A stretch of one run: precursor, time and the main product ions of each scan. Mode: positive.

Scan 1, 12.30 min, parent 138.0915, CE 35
121.1233  100.0

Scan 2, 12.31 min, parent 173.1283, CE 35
58.9792  9.7, 97.0840  6.5, 117.1467  23.5, 127.0864  22.9, 129.1466  7.2, 132.1494  100.0, 139.0306  9.0, 141.0920  74.3
143.1552  7.8, 149.8866  73.3, 152.1405  11.0, 153.1882  4.2, 155.0858  82.9, 156.1309  26.2, 158.1223  4.6, 160.8868  4.9

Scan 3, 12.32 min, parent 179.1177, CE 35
117.1350  5.0, 123.1628  11.0, 135.0710  4.5, 138.0464  33.3, 147.1378  42.9, 151.1191  40.7, 161.0609  100.0, 162.1297  25.1
170.1614  7.6

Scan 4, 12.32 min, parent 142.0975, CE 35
96.1212  4.9, 98.0655  100.0, 114.0200  14.6, 124.1554  25.3, 124.9536  6.6, 132.9598  6.9

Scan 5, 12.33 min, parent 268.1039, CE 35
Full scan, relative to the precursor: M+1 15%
136.0909  100.0

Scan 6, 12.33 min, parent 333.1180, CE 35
133.1291  6.3, 139.1049  9.0, 171.1374  77.8, 183.1430  7.1, 200.9191  13.5, 245.1452  8.6, 255.0087  14.8, 257.0671  9.3
260.9858  7.4, 267.1750  10.3, 270.2640  12.1, 276.8351  10.3, 287.1980  49.8, 288.1237  16.9, 288.9648  13.9, 296.9268  17.9
315.1485  100.0, 323.9130  22.1

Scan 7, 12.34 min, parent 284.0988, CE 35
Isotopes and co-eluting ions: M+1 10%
152.0865  100.0

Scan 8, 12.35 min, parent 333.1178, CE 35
133.0894  7.1, 171.0839  69.6, 183.1633  15.1, 185.0709  10.4, 201.1560  22.8, 207.2386  12.6, 237.1866  7.0, 243.2098  7.4
254.9542  12.8, 257.2103  11.8, 273.0480  11.9, 279.0757  7.4, 287.0648  79.3, 289.0579  7.2, 297.1456  15.0, 305.7081  10.7
315.2300  100.0, 323.6962  26.0

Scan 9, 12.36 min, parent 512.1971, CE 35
171.0994  100.0, 297.0435  12.1, 332.1666  6.8, 332.8410  36.6

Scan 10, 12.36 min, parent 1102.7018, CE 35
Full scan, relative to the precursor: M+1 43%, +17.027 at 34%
339.2629  4.1, 485.2751  10.5, 486.2639  12.8, 487.2634  6.3, 607.2643  5.0, 608.4653  6.1, 647.2515  13.0, 648.3322  30.2
665.3143  71.6, 666.3124  100.0, 874.3484  4.3, 892.2484  9.2, 893.3477  7.7, 971.3597  8.6, 1044.4448  26.2, 1084.6206  42.7

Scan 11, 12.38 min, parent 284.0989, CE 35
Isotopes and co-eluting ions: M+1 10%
152.1034  100.0

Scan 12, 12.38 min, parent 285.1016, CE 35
152.0783  78.2, 153.0952  100.0

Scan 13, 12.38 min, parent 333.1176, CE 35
171.0825  52.8, 183.2047  10.5, 184.9960  12.3, 200.8250  25.8, 216.2029  10.3, 242.8203  10.2, 252.2005  11.7, 270.0909  9.9
271.3092  17.8, 273.2026  14.1, 287.2364  100.0, 288.1659  9.9, 297.0699  10.9, 297.7871  11.1, 310.8458  10.9, 314.9594  92.0
315.9717  12.4, 323.7159  14.6

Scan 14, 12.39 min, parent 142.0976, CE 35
97.9819  100.0, 114.1546  14.6, 124.1116  24.2, 125.0600  9.3, 133.1034  6.1

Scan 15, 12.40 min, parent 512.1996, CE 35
171.1675  100.0, 297.0132  8.3, 332.6928  56.2

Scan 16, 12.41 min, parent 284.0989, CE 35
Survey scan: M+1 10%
152.0751  100.0

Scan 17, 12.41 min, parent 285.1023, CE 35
152.0793  84.4, 153.0875  100.0

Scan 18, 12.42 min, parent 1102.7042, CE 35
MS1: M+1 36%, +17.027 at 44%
339.0545  5.4, 340.1944  6.1, 485.1608  13.8, 486.2426  27.1, 487.2504  6.9, 608.0094  12.1, 647.3691  25.8, 648.3129  28.1
665.3329  78.6, 666.3300  100.0, 746.2446  8.5, 834.2698  5.2, 892.5354  12.5, 893.4169  10.4, 971.5505  9.2, 989.4293  8.3
1044.2799  27.6, 1084.5548  40.4

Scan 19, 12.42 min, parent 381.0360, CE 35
311.9896  31.0, 312.9937  100.0

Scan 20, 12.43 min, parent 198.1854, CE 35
72.0515  17.7, 81.1057  56.2, 83.1085  93.4, 86.1170  23.7, 97.0554  100.0, 107.0957  70.6, 120.0413  9.0, 121.1307  79.6
123.0314  6.1, 125.1575  26.7, 135.1640  13.1, 137.1662  4.8, 138.0638  8.0, 142.1803  10.4, 152.1303  7.2, 163.1126  13.8
168.0152  4.2, 180.1980  37.4

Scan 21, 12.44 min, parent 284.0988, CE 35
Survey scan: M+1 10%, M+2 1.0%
152.0944  100.0

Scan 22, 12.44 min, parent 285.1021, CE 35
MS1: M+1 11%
152.0839  81.7, 153.0974  100.0

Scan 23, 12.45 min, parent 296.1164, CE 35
260.1146  16.1, 261.0644  4.1, 278.1309  100.0

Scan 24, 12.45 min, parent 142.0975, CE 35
97.9672  100.0, 113.9028  10.5, 124.0869  9.6, 133.1104  6.7

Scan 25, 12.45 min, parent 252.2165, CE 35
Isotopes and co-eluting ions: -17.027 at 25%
129.1663  4.8, 134.0523  8.0, 136.0930  94.2, 151.1781  10.1, 163.1478  6.9, 180.2093  4.5, 186.2240  19.7, 206.1743  29.1
207.1631  100.0, 208.0670  14.6, 211.0802  39.8, 211.9645  5.6, 225.0055  4.8, 234.1139  43.6, 235.1689  12.4, 236.0223  6.9
237.0409  4.7, 243.7906  8.3

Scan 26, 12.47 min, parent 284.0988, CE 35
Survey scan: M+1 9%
152.0558  100.0

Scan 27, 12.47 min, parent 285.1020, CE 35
152.0712  81.9, 153.1149  100.0

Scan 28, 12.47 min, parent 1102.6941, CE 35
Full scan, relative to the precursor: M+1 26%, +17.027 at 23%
339.1556  6.5, 485.2816  16.7, 486.1585  21.1, 487.2419  8.1, 504.2850  4.4, 607.2115  10.3, 608.2504  9.5, 633.3107  5.8
647.2964  19.2, 648.3944  24.6, 665.1897  68.3, 666.2467  100.0, 835.2952  4.3, 892.3342  13.1, 893.2424  12.9, 971.5441  5.6
1044.2845  28.3, 1084.4719  42.1

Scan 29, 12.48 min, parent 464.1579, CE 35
137.1217  27.4, 151.0833  13.7, 181.0811  100.0, 284.0397  4.6, 301.9621  15.2

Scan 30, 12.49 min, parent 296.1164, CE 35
260.1328  15.5, 261.0771  4.0, 278.1183  100.0

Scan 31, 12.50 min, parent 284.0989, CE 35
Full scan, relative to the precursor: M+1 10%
152.0600  100.0

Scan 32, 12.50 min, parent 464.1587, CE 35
137.1671  27.4, 151.1018  16.1, 181.1423  100.0, 301.8693  19.6

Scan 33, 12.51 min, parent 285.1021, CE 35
152.1320  91.5, 153.1296  100.0

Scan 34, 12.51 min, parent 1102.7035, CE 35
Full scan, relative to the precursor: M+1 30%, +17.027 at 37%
339.2490  6.6, 340.2033  6.2, 485.3221  17.0, 486.2993  16.8, 487.1615  9.2, 607.2681  8.9, 608.3923  11.0, 647.2283  19.3
648.2849  24.3, 665.2153  84.5, 666.2645  100.0, 746.2301  5.1, 875.3075  6.8, 892.6122  13.0, 971.3921  8.4, 1044.5139  27.1
1074.4773  7.1, 1084.5403  57.7

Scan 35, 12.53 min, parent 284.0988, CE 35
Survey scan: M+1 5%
152.0802  100.0

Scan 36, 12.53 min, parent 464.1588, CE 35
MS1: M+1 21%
137.0604  22.4, 151.0714  13.4, 181.1092  100.0, 301.9883  17.7

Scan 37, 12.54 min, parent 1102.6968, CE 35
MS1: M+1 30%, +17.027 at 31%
339.0763  9.6, 485.3021  17.5, 486.3926  15.6, 487.2874  6.6, 536.2095  4.8, 607.2277  11.7, 608.3538  11.0, 647.1875  16.3
648.1935  25.4, 665.2550  64.0, 666.2925  100.0, 892.4335  11.0, 893.4681  11.6, 971.5249  8.3, 989.3522  6.0, 1044.4127  19.1
1084.5861  44.4

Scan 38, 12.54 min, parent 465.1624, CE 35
137.0743  22.0, 138.1575  12.7, 151.0378  11.3, 152.0798  5.4, 181.0925  100.0, 182.0921  77.4, 301.8722  12.7, 302.8699  25.1

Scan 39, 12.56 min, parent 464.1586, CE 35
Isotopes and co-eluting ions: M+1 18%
137.0599  23.6, 151.1029  15.7, 181.1041  100.0, 301.9662  15.8

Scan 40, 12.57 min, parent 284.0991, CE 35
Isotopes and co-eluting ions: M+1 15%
152.0720  100.0

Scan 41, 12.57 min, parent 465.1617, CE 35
137.1548  21.3, 138.1144  14.4, 151.1530  13.0, 152.1376  5.0, 181.0667  100.0, 182.1182  83.9, 301.8666  11.8, 302.8955  22.0

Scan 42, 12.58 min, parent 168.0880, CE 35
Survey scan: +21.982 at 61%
126.0902  53.4, 151.0235  100.0

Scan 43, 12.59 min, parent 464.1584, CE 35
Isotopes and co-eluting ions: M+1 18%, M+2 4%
137.1683  24.2, 151.0808  16.8, 181.0854  100.0, 284.1469  4.4, 301.9401  20.9

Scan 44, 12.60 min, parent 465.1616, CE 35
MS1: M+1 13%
137.1549  20.5, 151.0952  9.9, 152.1786  6.0, 181.0794  100.0, 182.1763  84.7, 284.1457  4.3, 301.7815  10.9, 302.8687  24.8

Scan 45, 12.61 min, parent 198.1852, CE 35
79.0848  13.6, 86.1172  20.9, 96.1245  5.8, 100.0414  24.3, 111.1301  25.6, 114.0945  28.1, 124.1122  6.8, 125.1331  17.4
135.0970  11.7, 138.1745  9.2, 139.1296  6.7, 152.0922  5.4, 156.1942  8.7, 180.1562  100.0

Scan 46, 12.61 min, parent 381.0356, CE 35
312.1163  40.9, 313.0264  100.0

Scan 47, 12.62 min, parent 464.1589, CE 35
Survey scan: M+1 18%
137.1015  23.9, 151.1637  14.6, 181.0503  100.0, 284.1473  4.7, 301.9268  18.7

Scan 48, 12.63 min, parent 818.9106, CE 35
308.2280  8.1, 472.1595  7.5, 571.1683  7.1, 642.2043  6.8, 665.9734  17.8, 680.0297  73.7, 680.9703  12.1, 722.6339  22.9
736.7253  100.0, 744.5947  14.9, 777.8161  52.0, 778.6259  37.9, 786.3492  77.1, 787.0847  71.4, 801.2286  17.0, 802.0740  10.5
808.3702  14.3, 809.6541  9.9

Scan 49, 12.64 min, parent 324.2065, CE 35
268.1651  100.0

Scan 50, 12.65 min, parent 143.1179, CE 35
102.0230  22.5, 115.0784  6.0, 125.1189  100.0, 134.0800  14.8

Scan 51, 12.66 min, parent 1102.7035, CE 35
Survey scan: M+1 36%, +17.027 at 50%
339.1933  5.5, 485.4913  22.7, 486.3560  13.2, 487.1496  8.3, 515.4725  5.7, 607.3423  11.6, 608.4860  8.7, 647.3474  22.0
648.3140  30.1, 665.3502  100.0, 666.3596  97.3, 892.4106  11.9, 893.3427  15.1, 971.4093  10.9, 989.4724  8.3, 1044.3733  42.5
1074.5354  7.0, 1084.5945  68.9

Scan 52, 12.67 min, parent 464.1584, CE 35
137.1425  24.0, 151.1537  12.0, 181.1165  100.0, 301.9717  24.1

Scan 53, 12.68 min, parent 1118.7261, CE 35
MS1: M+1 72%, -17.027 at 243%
862.9370  100.0, 988.1523  77.7, 1006.0391  19.9, 1100.5906  56.6

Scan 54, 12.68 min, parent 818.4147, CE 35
472.2049  6.5, 571.2608  5.7, 642.2803  5.6, 665.8214  9.8, 666.4315  5.5, 680.0815  42.5, 687.7911  6.3, 722.6024  9.9
735.7105  4.8, 736.5361  60.4, 744.2571  8.5, 744.9338  4.5, 777.8481  32.5, 778.5104  10.2, 786.6022  100.0, 801.0815  17.6
808.4724  5.4

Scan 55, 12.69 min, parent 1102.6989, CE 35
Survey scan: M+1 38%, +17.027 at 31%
339.2099  8.8, 485.2061  31.5, 486.2631  25.4, 487.2904  6.6, 504.3250  5.9, 607.1661  10.3, 608.2397  12.3, 647.2221  16.7
648.3182  32.6, 665.2213  82.3, 666.3254  100.0, 860.2424  6.2, 891.8219  8.5, 892.5284  11.0, 893.3267  8.9, 971.4817  9.4
1044.3325  29.7, 1084.5868  63.1

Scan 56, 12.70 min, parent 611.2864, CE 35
195.0652  14.5, 196.1175  10.3, 236.2448  9.2, 365.1791  6.9, 366.2379  12.9, 367.2233  12.9, 369.2871  9.2, 370.2721  6.9
397.2247  33.9, 398.2648  61.6, 399.2305  94.7, 437.1253  9.0, 438.2221  13.2, 448.2325  19.3, 449.2025  62.3, 450.3019  100.0
578.5692  6.2, 579.3803  44.4

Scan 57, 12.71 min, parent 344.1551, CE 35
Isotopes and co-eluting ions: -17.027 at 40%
147.0775  4.2, 165.0666  44.8, 182.1285  100.0, 276.0065  6.7, 326.1924  16.4, 327.0269  6.0

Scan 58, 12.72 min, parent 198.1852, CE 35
67.0823  21.7, 72.1011  28.2, 81.1063  55.9, 85.1040  13.2, 97.0905  100.0, 109.1062  12.3, 110.0435  15.0, 121.0763  50.9
125.1622  25.2, 135.0108  30.0, 138.1478  14.0, 140.1454  14.1, 152.0713  7.7, 156.1639  14.7, 163.1329  13.9, 166.1383  37.7
180.1413  57.3, 181.1474  9.5

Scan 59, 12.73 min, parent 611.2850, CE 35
195.0529  12.0, 196.2351  7.8, 366.2206  8.2, 367.2242  8.9, 368.2449  5.8, 369.3309  7.2, 370.3015  7.9, 397.2034  34.5
398.2397  67.4, 399.3147  82.1, 436.1311  6.3, 437.1834  10.6, 438.1598  15.5, 448.2238  15.5, 449.2124  66.0, 450.2183  100.0
579.2927  39.0, 594.2355  9.0

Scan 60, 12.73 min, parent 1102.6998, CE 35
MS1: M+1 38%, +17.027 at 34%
485.3437  16.5, 486.2210  21.1, 487.0965  6.2, 504.2512  7.0, 607.3121  8.0, 608.3588  9.7, 633.4081  8.7, 647.2720  24.8
648.2595  28.0, 665.2384  91.6, 666.3252  100.0, 746.4171  6.5, 892.5181  12.3, 893.3934  10.1, 971.3822  7.8, 989.5701  7.5
1044.2749  36.1, 1084.6034  65.8

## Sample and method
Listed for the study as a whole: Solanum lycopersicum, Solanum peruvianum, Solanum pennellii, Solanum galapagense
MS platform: LTQ-FT (Thermo Fisher Scientific)
This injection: tissue: fruit; cultivar: LA0372; organism: Solanum peruvianum
Dataset: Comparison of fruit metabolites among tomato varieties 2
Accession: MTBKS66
